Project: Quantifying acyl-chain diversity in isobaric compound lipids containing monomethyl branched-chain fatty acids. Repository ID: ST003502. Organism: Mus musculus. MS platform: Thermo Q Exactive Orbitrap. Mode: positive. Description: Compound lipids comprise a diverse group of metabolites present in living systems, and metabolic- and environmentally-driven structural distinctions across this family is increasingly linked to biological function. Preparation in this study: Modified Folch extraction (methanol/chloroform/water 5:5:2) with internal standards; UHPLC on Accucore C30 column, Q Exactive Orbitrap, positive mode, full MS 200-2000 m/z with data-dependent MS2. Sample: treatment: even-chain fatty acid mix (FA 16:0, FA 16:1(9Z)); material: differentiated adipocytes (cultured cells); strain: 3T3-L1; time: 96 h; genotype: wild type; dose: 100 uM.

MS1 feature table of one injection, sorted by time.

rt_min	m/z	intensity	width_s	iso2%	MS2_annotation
1.03	848.769	1.6e7	3	-	TG 50:2, C53H98O6 [M+NH4]+
1.03	823.757	8.0e6	3	-
1.03	413.266	4.7e6	5	-
1.08	820.738	1.5e7	4	-	TG 48:2, C51H94O6 [M+NH4]+
1.08	822.752	1.4e7	3	-	TG 48:1, C51H96O6 [M+NH4]+
1.08	846.754	6.5e6	4	-	TG 50:3, C53H96O6 [M+NH4]+
1.08	818.723	5.7e6	3	-
1.08	794.722	4.2e6	3	-
1.35	820.738	4.8e6	4	-	TG 48:2, C51H94O6 [M+NH4]+
1.35	822.753	4.5e6	4	-
1.57	732.554	5.5e6	1	29
1.57	760.585	4.8e6	1	13	PC 34:1, C42H82NO8P [M+H]+
1.68	732.555	7.6e6	1	-
1.68	760.585	6.2e6	1	13	PC 34:1, C42H82NO8P [M+H]+
2.68	661.459	5.7e6	5	-
2.68	646.453	4.6e6	7	-
2.70	821.568	4.0e6	6	-
2.71	704.493	5.6e6	9	-
2.71	675.139	4.6e6	5	-
2.71	709.162	4.2e6	6	-
2.71	641.116	4.2e6	6	-
2.73	777.542	5.0e6	7	-
2.73	806.562	4.4e6	8	-
2.73	694.486	4.1e6	5	-
2.74	660.466	5.8e6	9	-
2.74	733.516	5.6e6	7	-
2.74	679.811	4.6e6	6	-
2.74	631.113	4.2e6	6	-
2.77	762.536	4.7e6	7	-
2.77	616.439	4.2e6	8	-
2.78	359.203	8.6e6	16	-
2.78	689.490	5.3e6	7	-
2.78	718.510	4.2e6	9	-
2.78	791.558	4.2e6	6	-
2.78	283.151	4.1e6	17	-
2.84	500.379	6.0e6	16	-
2.88	279.093	4.3e7	16	2
2.90	380.213	5.8e6	16	-
2.90	366.197	4.3e6	16	-
2.94	477.379	4.1e6	15	-
3.32	332.331	4.8e6	24	3	C23H42N+
4.48	494.324	6.9e6	38	5
8.84	315.252	3.0e7	35	2	Dibutyl sebacate, C18H34O4 [M+H]+
8.84	360.310	1.9e7	36	3
8.84	337.234	6.1e6	34	2
8.84	259.190	5.8e6	35	-
9.31	358.367	4.9e6	49	-	C22H48NO2+
14.59	436.341	3.1e7	30	5
14.59	803.542	5.5e6	16	16
15.09	822.752	5.5e6	1	-
15.09	820.737	5.4e6	1	-	TG 48:2, C51H94O6 [M+NH4]+
15.09	848.768	4.4e6	1	-
15.51	822.752	4.9e6	2	-
15.51	820.737	4.9e6	2	-
15.51	848.768	4.0e6	2	-	TG 50:2, C53H98O6 [M+NH4]+
15.56	413.265	2.3e7	171	4
15.63	391.284	5.5e7	244	4
15.63	279.159	6.9e6	194	-
15.63	820.737	5.0e6	1	-
15.63	822.752	5.0e6	1	-
15.64	803.542	5.9e6	90	-
15.88	820.737	9.8e6	1	-	TG 48:2, C51H94O6 [M+NH4]+
15.88	822.752	9.8e6	1	-	TG 48:1, C51H96O6 [M+NH4]+
15.88	848.768	8.3e6	1	-
15.88	850.783	5.9e6	1	22
15.97	822.752	5.1e6	1	-	TG 48:1, C51H96O6 [M+NH4]+
15.97	820.737	4.7e6	1	-	TG 48:2, C51H94O6 [M+NH4]+
15.97	848.768	4.2e6	1	-
16.22	822.752	4.7e6	2	-	TG 48:1, C51H96O6 [M+NH4]+
16.22	820.737	4.5e6	2	-
16.70	478.388	4.5e6	243	-	C29H52NO4+
16.73	464.373	4.8e6	242	-	C28H50NO4+
16.77	822.753	4.1e6	1	-	TG 48:1, C51H96O6 [M+NH4]+
17.14	822.753	4.4e6	1	-	TG 48:1, C51H96O6 [M+NH4]+
17.62	778.537	4.4e6	8	-	PC 36:6, C44H76NO8P [M+H]+
17.91	447.346	4.3e6	44	-
17.99	383.330	4.1e6	8	4	C27H43O+
18.05	675.543	4.7e6	8	10	SM 32:1;O2, C37H75N2O6P [M+H]+
18.07	804.552	4.9e6	9	14	PC 38:7, C46H78NO8P [M+H]+
18.17	704.521	1.6e7	8	10	PC 30:1, C38H74NO8P [M+H]+
18.20	723.540	6.3e6	7	10	C39H77N2NaO6P+
18.23	701.558	2.9e7	7	11	SM 34:2;O2, C39H77N2O6P [M+H]+
18.27	752.518	2.0e7	10	16	C40H76NNaO8P+
18.27	1460.068	4.5e6	5	47
18.28	730.537	2.6e8	7	11	C40H77NO8P+
18.33	780.552	2.6e7	7	14	C44H78NO8P [M+H]+
18.35	762.506	6.7e6	6	14
18.53	756.553	2.0e7	9	12
18.56	688.490	2.7e7	7	10
18.59	692.521	8.3e6	7	10	PC 29:0, C37H74NO8P [M+H]+
18.62	689.558	2.5e7	8	10
18.62	738.506	1.2e7	7	-	C41H73NO8P+
18.63	780.553	5.1e7	7	13	PC 36:5, C44H78NO8P [M+H]+
18.63	802.534	4.6e6	7	-	C44H78NO8P [M+Na]+
18.66	806.568	1.3e7	9	-	PC 38:6, C46H80NO8P [M+H]+
18.72	718.537	1.3e8	9	11
18.72	740.519	1.0e7	9	-
18.76	768.552	1.4e7	7	12
18.77	744.553	1.1e8	6	12	C41H78NO8P [M+H]+
18.77	719.568	6.7e6	5	14	C39H79N2O7P [M+H]+
